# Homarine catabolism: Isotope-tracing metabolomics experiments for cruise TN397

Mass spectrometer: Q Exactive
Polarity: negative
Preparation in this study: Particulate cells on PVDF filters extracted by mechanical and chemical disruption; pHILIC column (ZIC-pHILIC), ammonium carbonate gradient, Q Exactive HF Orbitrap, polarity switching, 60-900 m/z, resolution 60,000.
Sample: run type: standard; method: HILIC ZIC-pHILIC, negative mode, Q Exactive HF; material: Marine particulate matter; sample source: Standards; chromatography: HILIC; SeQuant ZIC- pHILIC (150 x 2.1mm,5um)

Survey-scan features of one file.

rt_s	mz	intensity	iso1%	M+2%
895	61.0430	5.8e4	-	-
896	61.0269	9.7e4	-	-
896	61.0039	7.1e4	-	-
897	252.9212	5.9e4	-	-
897	135.9701	4.0e4	-	-
898	103.9978	5.0e4	-	-
899	145.0511	3.4e5	-	-
899	136.0507	3.3e5	-	-
899	148.0508	3.0e5	-	-
899	122.0350	3.0e5	-	-
899	134.0350	2.4e5	-	-
899	163.0618	2.1e5	-	-
899	110.0349	2.1e5	-	-
899	133.0509	2.0e5	-	-
899	150.0664	1.9e5	-	-
899	147.0668	1.4e5	-	-
899	215.0094	4.5e4	-	-
900	98.9657	1.8e5	-	-
900	91.0389	5.7e4	-	-
900	80.0106	4.8e4	-	-
901	203.0560	5.0e4	-	-
903	214.0806	8.0e4	-	-
905	61.0275	6.2e4	-	-
906	132.0558	5.5e5	-	-
906	105.0447	2.7e5	-	-
906	120.0557	2.3e5	-	-
906	118.0400	2.0e5	-	-
906	121.0509	1.8e5	-	-
906	130.0401	1.8e5	-	-
906	157.0511	1.4e5	-	-
906	90.0086	1.4e5	-	-
906	89.0133	8.1e4	-	-
906	144.0557	7.7e4	-	-
906	149.0461	6.1e4	-	-
906	146.0351	5.8e4	-	-
906	173.0463	5.0e4	-	-
906	160.0508	5.0e4	-	-
906	171.1384	4.7e4	-	-
907	145.0511	2.6e5	-	-
907	136.0507	2.5e5	-	-
907	66.0085	2.1e5	-	-
907	134.0350	1.8e5	-	-
907	107.0240	1.7e5	-	-
907	122.0349	1.6e5	-	-
907	150.0664	1.4e5	-	-
907	65.9974	1.2e5	-	-
907	152.0458	6.7e4	-	-
907	84.0192	6.6e4	-	-
907	110.0237	5.2e4	-	-
907	138.0299	4.3e4	-	-
908	237.1243	5.4e4	-	-
908	107.0356	4.1e5	-	-
908	134.9809	1.6e5	-	-
908	116.0244	4.7e4	-	-
909	166.9744	1.4e5	-	-
910	61.0173	4.3e5	-	-
911	107.0352	4.7e5	-	-
911	78.9579	1.3e5	-	-
914	157.0113	6.8e4	-	-
915	88.9869	3.7e5	-	-
915	128.9670	1.2e5	-	-
917	186.9580	5.0e4	-	-
919	337.9061	4.2e4	-	-
921	66.0085	9.2e4	-	-
921	144.9745	4.2e4	-	-
921	76.9902	4.1e5	-	-
921	65.9974	6.2e4	-	-
921	69.0082	5.5e4	-	-
922	214.0804	9.0e4	-	-
923	61.0173	4.4e5	-	-
923	213.0735	9.0e4	-	-
924	61.0012	3.5e5	-	-
924	214.0806	8.5e4	-	-
927	111.0077	5.1e5	6	-
928	94.9920	4.9e4	-	-
929	149.9618	5.2e4	-	-
930	198.9558	4.5e4	-	-
931	61.0270	1.0e5	-	-
931	94.0392	6.0e4	-	-
931	150.9586	5.7e4	-	-
931	141.0661	5.7e4	-	-
932	93.0083	3.3e5	-	-
932	165.0408	5.8e4	-	-
932	112.0030	5.4e4	-	-
933	90.0086	4.4e5	-	-
933	94.9631	5.4e4	-	-
933	91.0389	5.2e4	-	-
934	177.0776	3.0e5	-	-
934	89.0134	2.2e5	-	-
934	119.0241	2.1e5	-	-
934	120.0193	1.6e5	-	-
934	158.0464	1.2e5	-	-
934	179.0568	8.9e4	-	-
934	95.0603	7.9e4	-	-
934	119.0353	7.0e4	-	-
934	199.0621	6.1e4	-	-
934	211.0735	4.6e4	-	-
934	159.0669	4.5e5	-	-
934	171.0669	4.3e5	-	-
934	144.0558	2.5e5	-	-
934	76.0028	2.5e5	-	-
934	146.0351	1.9e5	-	-
934	108.0556	1.7e5	-	-
934	216.0889	1.2e5	-	-
934	161.0825	1.1e5	-	-
934	142.0402	9.8e4	-	-
935	149.0460	2.7e5	-	-
935	173.0826	2.2e5	-	-
935	166.0615	1.5e5	-	-
935	178.0616	9.8e4	-	-
935	149.0541	7.0e4	-	-
935	176.0823	6.4e4	-	-
936	191.0192	5.4e5	11	-
936	147.0668	3.3e5	-	-
936	61.0359	1.2e5	-	-
936	72.9919	1.2e5	-	-
936	110.0237	1.0e5	-	-
936	169.0513	8.5e4	-	-
936	108.0444	6.2e4	-	-
936	121.0591	6.2e4	-	-
936	93.0276	6.1e4	-	-
936	188.0936	5.9e4	-	-
936	237.0893	4.8e4	-	-
937	108.0322	6.2e4	-	-
937	255.1001	5.0e4	-	-
938	84.0192	2.0e5	-	-
938	140.0456	1.6e5	-	-
938	94.0035	1.4e5	-	-
938	137.0459	1.1e5	-	-
938	115.0503	6.6e4	-	-
938	155.0356	5.3e4	-	-
939	189.0777	2.5e5	-	-
939	110.0430	1.5e5	-	-
939	184.0623	1.2e5	-	-
939	72.0079	1.1e5	-	-
939	117.0448	1.0e5	-	-
939	191.0569	9.4e4	-	-
939	126.0299	8.0e4	-	-
939	112.0142	6.8e4	-	-
939	85.0032	6.5e4	-	-
939	213.0887	6.4e4	-	-
939	132.0386	6.0e4	-	-
939	167.0568	5.6e4	-	-
939	162.0301	5.6e4	-	-
939	229.0845	4.7e4	-	-
940	61.0174	3.7e5	-	-
940	82.9598	6.2e4	-	-
940	128.0092	4.7e4	-	-
941	124.0506	5.1e5	-	-
941	157.0512	4.3e5	-	-
941	175.0619	3.6e5	-	-
941	138.0664	3.3e5	-	-
941	186.0779	2.9e5	-	-
941	73.0158	2.8e5	-	-
941	135.0667	1.1e5	-	-
941	93.0196	7.1e4	-	-
941	97.0032	6.9e4	-	-
941	125.0710	6.6e4	-	-
941	99.0553	4.1e4	-	-
942	108.0192	5.1e5	-	-
942	65.9974	4.1e5	-	-
942	69.0082	3.3e5	-	-
942	187.0620	2.4e5	-	-
942	160.0509	2.3e5	-	-
942	135.0554	1.8e5	-	-
942	152.0457	1.7e5	-	-
942	173.0462	1.6e5	-	-
942	150.0301	1.3e5	-	-
942	201.0778	1.2e5	-	-
942	174.0779	1.1e5	-	-
942	185.0827	1.1e5	-	-
942	210.0782	1.0e5	-	-
942	156.0559	1.0e5	-	-
942	228.0888	1.0e5	-	-
942	193.0727	9.8e4	-	-
942	204.0886	6.9e4	-	-
942	177.0411	6.9e4	-	-
942	187.0733	5.8e4	-	-
942	146.0463	5.7e4	-	-
942	119.0479	5.6e4	-	-
942	211.0735	5.2e4	-	-
942	126.0187	5.1e4	-	-
942	207.0884	4.5e4	-	-
942	226.0736	4.1e4	-	-
943	240.8708	7.8e4	-	-
943	150.9586	5.5e4	-	-
943	207.9526	4.3e4	-	-
943	283.6374	4.2e4	-	-
944	61.0013	4.0e5	-	-
944	158.0352	7.5e4	-	-
944	61.0103	6.1e4	-	-
944	123.0383	4.4e4	-	-
944	237.8709	4.4e4	-	-
945	222.9297	5.2e4	-	-
946	66.0085	5.1e5	-	-
946	61.0043	1.0e5	-	-
946	132.0193	7.9e4	-	-
946	238.8700	4.6e4	-	-
946	174.9404	4.2e4	-	-
947	203.0934	8.7e4	-	-
947	115.0139	8.4e4	-	-
947	68.0242	6.3e4	-	-
947	61.0430	4.5e4	-	-
948	133.0591	1.5e5	-	-
948	208.9496	4.9e4	-	-
949	107.0240	5.0e5	-	-
949	65.9974	3.6e5	-	-
949	108.0386	1.4e5	-	-
949	151.0617	1.2e5	-	-
949	162.0778	1.1e5	-	-
949	180.0773	7.9e4	-	-
949	61.0052	7.6e4	-	-
949	93.0276	7.3e4	-	-
949	164.0652	6.3e4	-	-
949	85.0396	6.2e4	-	-
949	243.0998	6.0e4	-	-
949	156.0406	5.6e4	-	-
949	160.0700	5.5e4	-	-
949	185.0463	5.3e4	-	-
949	141.0296	5.3e4	-	-
949	141.0660	4.7e4	-	-
949	135.0384	4.3e4	-	-
949	144.0195	4.2e4	-	-
950	172.0622	2.1e5	-	-
950	112.0393	1.0e5	-	-
950	99.0553	5.7e4	-	-
951	121.0590	5.9e4	-	-
952	123.0554	5.3e5	-	-
952	161.0462	2.1e5	-	-
952	137.0347	2.0e5	-	-
952	133.0398	2.0e5	-	-
952	146.0715	2.0e5	-	-
952	164.0458	1.4e5	-	-
952	160.0621	1.2e5	-	-
952	214.0809	1.1e5	-	-
952	61.0367	9.4e4	-	-
952	225.0891	9.1e4	-	-
952	96.0444	7.9e4	-	-
952	151.0505	7.8e4	-	-
952	126.0298	7.2e4	-	-
952	137.0540	7.0e4	-	-
952	199.0734	6.0e4	-	-
952	155.0454	5.9e4	-	-
952	168.0408	4.6e4	-	-
952	219.0883	4.3e4	-	-
953	110.0349	5.3e5	-	-
953	95.0239	5.2e5	-	-
953	96.0080	1.5e5	-	-
953	139.0504	1.4e5	-	-
953	84.0443	5.9e4	-	-
953	147.0555	5.6e4	-	-
953	157.0113	5.2e4	-	-
953	242.1047	4.3e4	-	-
954	116.0343	7.1e4	-	-
955	91.0210	2.2e5	-	-
955	194.9054	1.5e5	-	-
955	61.0271	1.0e5	-	-
955	154.0614	8.3e4	-	-
955	125.0710	5.8e4	-	-
955	80.0242	5.6e4	-	-
955	171.1383	4.1e4	-	-
956	218.1046	4.2e4	-	-
958	164.0822	9.1e4	-	-
958	115.0291	9.0e4	-	-
958	131.0435	6.0e4	-	-
958	115.0058	4.4e4	-	-
958	80.0106	4.3e4	-	-
958	139.0617	4.2e4	-	-
959	86.0236	5.0e5	-	-
959	97.0396	4.4e5	-	-
959	111.0553	4.0e5	-	-
959	99.0189	4.0e5	-	-
959	108.0192	3.4e5	-	-
959	98.0236	3.4e5	-	-
959	125.0346	2.9e5	-	-
959	67.0289	2.4e5	-	-
959	202.0731	1.6e5	-	-
959	98.0349	1.5e5	-	-
959	138.0300	1.5e5	-	-
959	104.0243	1.4e5	-	-
959	79.0289	1.2e5	-	-
959	100.0029	9.6e4	-	-
959	115.0139	7.2e4	-	-
959	115.0503	7.2e4	-	-
959	83.9930	6.6e4	-	-
959	188.0936	6.5e4	-	-
959	96.0192	5.8e4	-	-
959	164.0571	5.7e4	-	-
959	241.0844	4.3e4	-	-
960	76.0028	2.3e5	-	-
960	94.0399	8.3e4	-	-
960	190.0617	4.3e4	-	-
961	127.0503	1.3e5	-	-
961	156.9423	6.4e4	-	-
962	95.0240	5.4e5	-	-
962	163.0618	5.3e5	-	-
962	107.0240	4.8e5	-	-
962	150.0665	4.1e5	-	-
962	147.0667	3.2e5	-	-
962	175.0619	3.1e5	-	-
962	162.0666	2.8e5	-	-
962	116.0244	2.6e5	-	-
962	111.0189	2.4e5	-	-
962	96.0556	2.2e5	-	-
962	113.0345	1.9e5	-	-
962	177.0776	1.9e5	-	-
962	134.0714	1.8e5	-	-
962	190.0729	1.5e5	-	-
962	110.0430	1.4e5	-	-
962	135.0303	1.4e5	-	-
962	140.0456	1.3e5	-	-
962	92.0324	1.2e5	-	-
962	165.0775	1.1e5	-	-
962	155.0355	8.5e4	-	-
962	230.1048	7.3e4	-	-
962	85.0031	6.0e4	-	-
962	211.0736	5.4e4	-	-
962	158.0546	5.3e4	-	-
962	109.0033	4.9e4	-	-
962	152.0821	4.8e4	-	-
963	121.0397	3.6e5	-	-
963	96.9590	2.3e5	-	-
963	119.0604	1.3e5	-	-
963	147.0304	1.0e5	-	-
963	93.0447	9.2e4	-	-
963	143.0354	9.0e4	-	-
963	158.0716	8.5e4	-	-
963	196.0625	7.9e4	-	-
963	199.0621	7.1e4	-	-
963	226.0734	6.3e4	-	-
963	153.0297	5.8e4	-	-
963	141.0661	5.8e4	-	-
963	118.0036	5.7e4	-	-
963	114.0550	5.1e4	-	-
963	123.0383	5.0e4	-	-
963	108.0322	4.9e4	-	-
963	127.0139	4.8e4	-	-
965	213.0890	8.9e4	-	-
965	143.0705	4.8e4	-	-
966	93.0083	4.8e5	-	-
966	138.0664	3.0e5	-	-
966	94.0287	1.8e5	-	-
966	119.0241	1.8e5	-	-
966	114.0186	1.7e5	-	-
966	84.0273	1.2e5	-	-
966	107.0368	1.0e5	-	-
966	177.0411	5.3e4	-	-
966	147.0555	5.1e4	-	-
966	102.9876	4.5e4	-	-
967	183.0671	9.9e4	-	-
967	205.0727	8.4e4	-	-
967	135.0191	7.0e4	-	-
967	187.0733	4.5e4	-	-
967	115.0057	4.4e4	-	-
969	61.0011	5.2e5	-	-
972	122.0349	4.5e5	-	-
972	214.0805	9.1e4	-	-
972	200.0575	7.8e4	-	-
972	99.0553	5.6e4	-	-
972	171.1384	5.2e4	-	-
973	82.0480	4.1e4	-	-
975	61.0360	1.0e5	-	-
975	227.0576	5.7e4	-	-
975	222.9296	5.6e4	-	-
975	84.0443	5.6e4	-	-
975	263.9120	5.0e4	-	-
976	76.9868	4.1e5	-	-
976	69.0082	2.6e5	-	-
976	137.0710	5.0e4	-	-
976	135.0384	4.2e4	-	-
977	65.9973	3.5e5	-	-
977	149.0460	2.7e5	-	-
977	123.0189	1.3e5	-	-
977	193.0727	9.3e4	-	-
977	228.0887	7.6e4	-	-
977	115.0502	5.7e4	-	-
977	172.0510	5.6e4	-	-
977	115.0138	5.2e4	-	-
978	174.0666	8.7e4	-	-
978	200.0938	8.2e4	-	-
978	155.0355	7.3e4	-	-
978	94.9920	5.5e4	-	-
978	123.0302	4.8e4	-	-
978	239.1054	4.1e4	-	-
979	61.0174	3.7e5	-	-
980	213.0735	7.2e4	-	-
980	228.0697	4.6e4	-	-
981	198.0781	1.9e5	-	-
981	188.0573	1.2e5	-	-
981	108.0386	1.1e5	-	-
981	191.0933	9.9e4	-	-
981	204.0887	8.4e4	-	-
981	141.0296	5.4e4	-	-
981	172.0702	5.3e4	-	-
981	188.0936	5.1e4	-	-
982	61.0364	9.5e4	-	-
982	61.0006	5.6e5	-	-
982	96.9687	5.3e5	-	-
982	129.0183	1.0e5	-	-
982	61.0368	9.0e4	-	-
